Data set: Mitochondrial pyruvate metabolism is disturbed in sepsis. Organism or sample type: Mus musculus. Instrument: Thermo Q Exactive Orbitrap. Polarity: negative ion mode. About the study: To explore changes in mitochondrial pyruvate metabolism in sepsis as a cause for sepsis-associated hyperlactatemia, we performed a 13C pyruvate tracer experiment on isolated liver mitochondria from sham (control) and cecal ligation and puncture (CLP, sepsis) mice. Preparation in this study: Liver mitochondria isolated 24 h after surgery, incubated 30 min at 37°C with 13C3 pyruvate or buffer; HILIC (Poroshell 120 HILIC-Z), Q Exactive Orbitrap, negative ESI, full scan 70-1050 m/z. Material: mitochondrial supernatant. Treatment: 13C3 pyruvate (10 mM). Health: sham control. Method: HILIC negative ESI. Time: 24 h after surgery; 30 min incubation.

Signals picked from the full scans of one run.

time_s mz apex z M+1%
1632 436.309 7.4e5 - -
1632 447.133 4.0e5 - -
1632 98.061 3.2e5 - -
1632 396.274 3.0e5 - -
1633 251.152 3.9e6 - -
1633 237.136 2.8e6 - -
1633 335.240 1.1e6 - -
1633 315.227 7.7e5 - -
1633 323.185 4.3e5 - -
1633 485.432 4.0e5 - -
1633 375.200 3.3e5 - -
1633 341.170 3.2e5 - -
1634 329.243 3.0e6 1 20
1634 299.232 2.1e6 - -
1634 435.285 2.1e6 1 29
1634 414.369 1.5e6 1 24
1634 316.211 8.5e5 - -
1634 227.212 8.1e5 - -
1634 621.521 7.3e5 - -
1634 283.201 4.6e5 - -
1634 270.134 3.6e5 - -
1634 194.082 3.5e5 - -
1634 469.364 3.5e5 - -
1634 566.454 3.3e5 - -
1634 364.258 4.2e5 - -
1634 654.623 4.2e5 - -
1635 597.521 4.6e5 - -
1636 570.485 9.6e5 1 34
1636 525.391 8.9e5 - -
1636 290.175 4.7e5 - -
1636 295.209 3.3e5 - -
1636 579.472 3.2e5 - -
1637 128.072 3.5e5 - -
1637 354.347 4.8e5 - -
1637 325.157 4.7e5 - -
1637 396.238 3.4e5 - -
1637 159.066 3.1e5 - -
1638 312.178 3.5e6 1 16
1638 271.210 1.2e6 - -
1638 609.521 8.3e5 1 48
1638 557.490 8.1e5 1 39
1638 234.149 7.2e5 - -
1638 326.163 5.7e5 - -
1638 394.181 5.7e5 - -
1638 461.358 4.4e5 - -
1638 389.300 3.6e5 - -
1638 540.438 3.1e5 - -
1638 367.222 3.1e5 - -
1638 433.270 4.1e5 - -
1638 278.211 4.1e5 - -
1639 330.227 4.2e6 1 19
1639 231.179 3.4e6 - -
1639 126.129 2.8e6 - -
1639 252.160 1.8e6 - -
1639 394.270 1.4e6 1 24
1639 313.201 5.2e5 - -
1639 398.309 5.0e5 - -
1639 378.227 4.1e5 - -
1639 512.407 3.3e5 - -
1639 383.290 3.0e5 - -
1639 270.206 7.2e6 - -
1639 99.009 9.7e5 - -
1639 264.159 3.4e5 - -
1639 306.170 3.2e5 - -
1640 306.182 5.3e5 - -
1640 514.394 4.3e5 - -
1641 267.207 4.2e5 - -
1641 370.241 3.9e5 - -
1641 225.168 3.6e5 - -
1641 137.024 3.4e5 - -
1641 416.264 3.0e5 - -
1641 251.176 1.0e6 - -
1641 501.390 6.2e5 - -
1641 265.191 3.3e5 - -
1642 397.306 1.9e6 - -
1642 513.391 1.4e6 - -
1642 340.178 4.7e5 - -
1642 141.019 4.1e5 - -
1642 499.374 3.5e5 - -
1642 300.236 3.5e5 - -
1643 337.284 1.8e6 1 23
1643 387.248 8.1e5 - -
1643 224.201 7.2e5 - -
1643 320.179 4.7e5 - -
1643 373.261 4.7e5 - -
1643 248.165 4.6e5 - -
1643 271.190 4.4e5 - -
1643 310.212 4.3e5 - -
1643 329.214 4.0e5 - -
1643 100.926 3.5e5 - -
1643 171.122 3.3e5 - -
1643 194.155 6.5e5 - -
1643 223.145 3.2e5 - -
1643 362.232 3.1e5 - -
1644 369.238 1.7e6 - -
1644 329.206 1.4e6 - -
1644 511.375 7.3e5 - -
1644 444.307 3.6e5 - -
1644 335.232 3.6e5 - -
1645 253.180 3.8e5 - -
1645 368.206 3.1e5 - -
1645 401.337 4.5e5 - -
1645 437.265 4.0e5 - -
1645 265.199 3.4e5 - -
1645 607.506 3.2e5 - -
1646 362.279 1.0e6 - -
1646 316.167 7.6e5 - -
1646 294.217 5.3e5 - -
1646 507.344 5.1e5 - -
1646 494.396 4.3e5 - -
1646 237.116 6.7e5 - -
1647 277.180 2.4e6 1 20
1647 401.264 3.8e5 - -
1647 426.296 3.2e5 - -
1647 377.206 3.0e5 - -
1647 318.182 1.3e6 - -
1647 419.290 1.0e6 1 32
1647 509.359 7.7e5 - -
1647 315.199 3.0e5 - -
1647 420.322 3.0e5 - -
1648 283.190 5.0e5 - -
1648 361.247 3.9e5 - -
1649 325.248 6.5e5 - -
1649 410.253 6.3e5 - -
1649 86.061 3.1e5 - -
1649 313.248 1.3e6 - -
1649 167.071 6.3e5 - -
1649 331.237 6.2e5 - -
1649 302.196 3.2e5 - -
1650 254.212 1.7e6 - -
1650 417.274 4.4e5 - -
1650 389.256 4.1e5 - -
1650 188.093 4.0e5 - -
1650 429.324 8.3e5 - -
1650 455.375 3.3e5 - -
1651 393.347 7.6e6 - -
1651 455.312 4.9e5 - -
1651 352.156 3.9e5 - -
1651 423.321 3.3e5 - -
1652 332.269 9.0e5 - -
1652 307.238 3.3e5 - -
1652 292.154 3.2e5 - -
1652 200.092 3.2e5 - -
1652 274.165 3.1e5 - -
1653 453.369 7.7e6 1 27
1653 250.144 4.0e6 1 14
1653 394.351 1.9e6 - -
1653 469.364 3.2e5 - -
1654 310.257 9.1e5 - -
1654 287.222 6.7e5 - -
1654 354.282 3.1e5 - -
1654 381.274 6.7e6 1 25
1654 362.243 5.1e5 - -
1655 193.123 2.1e6 - -
1655 309.253 5.1e6 - -
1655 294.206 1.8e6 - -
1655 348.216 1.8e6 1 21
1655 451.280 6.5e5 - -
1655 206.155 5.4e5 - -
1655 536.406 5.2e5 - -
1655 372.248 4.4e5 - -
1655 293.222 3.2e5 - -
1656 397.269 9.1e5 - -
1656 297.189 6.0e5 - -
1656 243.196 3.9e5 - -
1656 495.307 3.5e5 - -
1657 277.191 3.8e5 - -
1657 255.215 3.3e5 - -
1657 345.229 2.2e6 1 20
1657 321.253 8.2e5 - -
1657 282.198 4.8e5 - -
1657 265.180 4.3e5 - -
1657 295.209 3.8e5 - -
1658 293.186 3.5e5 - -
1658 242.212 3.8e5 - -
1660 437.337 1.5e6 - -
1660 284.213 6.3e5 - -
1660 421.269 6.0e5 - -
1660 316.248 1.3e6 - -
1660 592.469 8.7e5 1 35
1660 609.521 4.5e5 - -
1660 213.169 3.7e5 - -
1660 377.243 3.4e5 - -
1660 117.925 3.1e5 - -
1661 565.422 6.7e5 - -
1661 357.310 6.6e5 - -
1661 422.293 4.9e5 - -
1661 307.201 4.3e5 - -
1661 378.227 3.0e5 - -
1661 408.308 1.1e6 1 24
1661 364.208 1.1e6 - -
1661 256.191 5.4e5 - -
1661 636.568 5.1e5 - -
1661 312.180 4.5e5 - -
1661 438.341 4.1e5 - -
1661 102.028 3.2e5 - -
1662 426.248 3.1e5 - -
1662 579.511 3.6e5 - -
1664 312.216 9.2e6 - -
1664 252.196 3.0e6 1 17
1664 436.309 3.8e5 - -
1664 272.222 1.5e6 - -
1664 328.311 9.4e5 - -
1664 482.396 4.8e5 - -
1664 102.056 3.4e5 - -
1665 172.134 1.6e6 - -
1666 338.232 4.6e6 - -
1666 394.258 2.0e6 1 24
1666 310.212 3.3e5 - -
1666 359.261 3.1e5 - -
1666 302.196 3.0e5 - -
1666 313.220 1.7e6 - -
1666 401.301 3.6e5 - -
1668 345.237 3.8e5 - -
1669 192.139 2.0e6 1 15
1669 332.185 3.6e5 - -
1669 323.196 3.5e5 - -
1669 481.347 3.3e5 - -
1669 248.201 4.1e5 - -
1669 255.171 3.7e5 - -
1669 332.221 3.3e5 - -
1669 386.326 3.2e5 - -
1670 409.342 7.5e6 1 25
1670 294.217 8.6e5 - -
1670 366.263 5.2e5 - -
1670 274.144 4.0e5 - -
1670 408.238 4.0e5 - -
1670 345.274 3.0e5 - -
1670 256.227 1.0e6 - -
1670 532.375 4.8e5 - -
1671 337.248 1.7e6 1 23
1671 288.217 6.7e5 - -
1671 493.328 3.2e5 - -
1672 208.097 5.0e5 - -
1672 367.295 3.5e5 - -
1672 403.295 3.2e5 - -
1672 666.615 3.0e5 - -
1672 302.232 8.0e5 - -
1673 295.238 9.3e5 - -
1673 277.143 4.7e5 - -
1673 455.384 4.4e5 - -
1673 498.354 1.1e6 1 28
1673 437.301 1.0e6 - -
1673 461.301 3.3e5 - -
1674 395.363 7.0e5 - -
1675 124.040 3.3e5 - -
1676 196.170 3.3e5 - -
1676 103.040 7.1e6 1 5
1676 294.242 1.4e6 - -
1676 336.216 6.9e5 - -
1676 445.199 4.4e5 - -
1676 405.259 4.1e5 - -
1677 375.277 5.6e6 1 21
1677 171.139 4.3e6 1 12
1677 396.293 4.6e5 - -
1677 413.337 4.2e5 - -
1677 451.353 3.8e5 - -
1677 336.193 3.6e5 - -
1677 308.222 2.6e6 1 18
1677 125.097 9.6e5 - -
1677 211.181 5.8e5 - -
1677 401.279 4.8e5 - -
1677 313.237 4.7e5 - -
1677 257.165 3.5e5 - -
1677 281.142 3.5e5 - -
1677 98.061 3.4e5 - -
1677 209.165 3.0e5 - -
1678 428.312 6.5e5 - -
1678 283.238 2.4e6 1 18
1679 483.307 5.2e5 - -
1679 324.253 4.1e5 - -
1680 481.328 9.9e5 1 31
1680 427.353 4.3e5 - -
1680 469.364 3.9e5 - -
1680 229.180 3.7e5 - -
1680 244.191 3.9e5 - -
1680 356.278 3.2e5 - -
1680 270.134 3.1e5 - -
1681 343.258 3.8e6 1 23
1681 323.232 3.1e6 1 20
1681 396.274 1.8e6 1 27
1681 382.258 8.9e5 - -
1681 383.326 7.5e5 - -
1681 315.170 3.8e5 - -
1681 319.214 3.7e5 - -
1681 407.254 3.6e5 - -
1682 357.237 3.4e6 - -
1682 413.301 2.5e6 1 23
1682 320.221 1.8e6 - -
1682 353.279 1.7e6 1 26
1682 383.253 1.7e6 1 20
1682 213.197 1.0e6 - -
1682 335.269 9.8e5 - -
1682 389.256 4.0e5 - -
1683 340.303 8.0e5 - -
1683 264.215 3.0e5 - -
1683 285.206 1.4e6 - -
1683 360.237 1.3e6 1 22
1683 386.309 3.2e5 - -
1684 479.312 1.1e6 1 29
1684 401.328 9.0e5 - -
1684 339.235 8.8e5 - -
1684 383.290 6.2e5 - -
1684 321.225 4.1e5 - -
1685 339.300 3.4e6 - -
1685 263.212 1.6e6 - -
1685 309.206 1.4e6 - -
1685 249.149 1.4e6 - -
1685 369.310 4.3e5 - -
1685 325.212 1.3e6 - -
1685 358.241 7.8e5 - -
1685 356.242 7.4e5 - -
1685 260.165 3.9e5 - -
1685 508.375 3.5e5 - -
1686 317.198 9.7e5 - -
1687 281.222 9.1e6 1 17
1687 341.242 7.1e6 1 21
1687 329.243 7.2e5 - -
1687 385.233 5.4e5 - -
1687 368.290 3.3e5 - -
1687 359.253 1.4e6 - -
1687 262.180 1.3e6 - -
1687 384.237 9.2e5 - -
1687 300.236 8.6e5 - -
1687 246.113 8.3e5 - -
1687 439.317 6.6e5 - -
1687 335.209 4.9e5 - -
1687 282.198 3.8e5 - -
1688 343.230 3.3e6 - -
1688 315.264 4.6e5 - -
1688 412.317 5.7e5 - -
1688 282.200 4.9e5 - -
1689 283.210 8.5e6 - -
1689 318.182 2.9e6 1 17
1689 329.214 3.6e5 - -
1689 391.258 3.6e5 - -
1690 509.359 1.1e6 - -
1690 315.227 4.2e5 - -
1690 441.332 3.7e5 - -
1691 328.248 2.6e6 1 19
1691 268.227 9.0e5 - -
1691 400.269 5.6e5 - -
1691 437.337 3.7e5 - -
1691 299.232 5.1e6 - -
1691 330.227 3.3e6 1 18
1691 139.076 3.1e6 - -
1691 368.242 1.9e6 - -
1691 419.104 9.1e5 - -
1691 359.082 6.1e5 - -
1691 456.307 6.0e5 - -
1691 86.061 3.0e5 - -
1692 409.306 9.0e6 1 26
1692 249.168 1.9e6 - -
1692 110.976 7.9e5 - -
1692 126.092 6.0e5 - -
1692 72.993 4.0e5 - -
1692 213.074 4.0e5 - -
1692 372.274 3.6e5 - -
1692 219.050 3.3e5 - -
1692 265.180 3.2e5 - -
1692 346.249 5.4e5 - -
1693 321.201 6.1e5 - -
1693 428.284 5.0e5 - -
1693 422.301 4.8e5 - -
1694 345.245 5.6e6 - -
1694 142.095 1.1e6 - -
1694 414.369 6.9e5 - -
1694 344.233 4.4e5 - -
1694 328.222 4.1e5 - -
1694 284.215 3.6e5 - -
1694 510.464 3.5e5 - -
1695 310.237 2.2e6 - -
1695 369.246 3.9e5 - -
1695 253.163 3.8e5 - -
1695 159.066 3.1e5 - -
1695 427.280 2.1e6 - -
1696 323.195 4.9e5 - -
1696 279.207 2.0e6 1 19
1696 296.222 9.2e5 - -
1696 386.253 7.1e5 - -
1696 316.211 4.9e5 - -
1696 311.241 4.2e5 - -
1696 264.159 3.8e5 - -
1696 258.197 3.0e5 - -
1697 320.198 4.0e6 - -
1697 322.195 1.2e6 - -
1697 511.375 1.0e6 - -
1697 405.259 4.6e5 - -
1697 403.235 3.5e5 - -
1697 252.160 2.2e6 - -
1697 277.143 3.7e5 - -
1698 469.328 9.0e5 - -
1698 256.191 3.3e5 - -
1698 298.237 3.0e5 - -
1699 257.211 5.1e5 - -
1699 463.317 1.5e6 1 33
1699 284.149 3.1e5 - -
1700 264.196 2.7e6 1 15
1700 183.139 1.0e6 - -
1700 818.584 3.7e5 - -
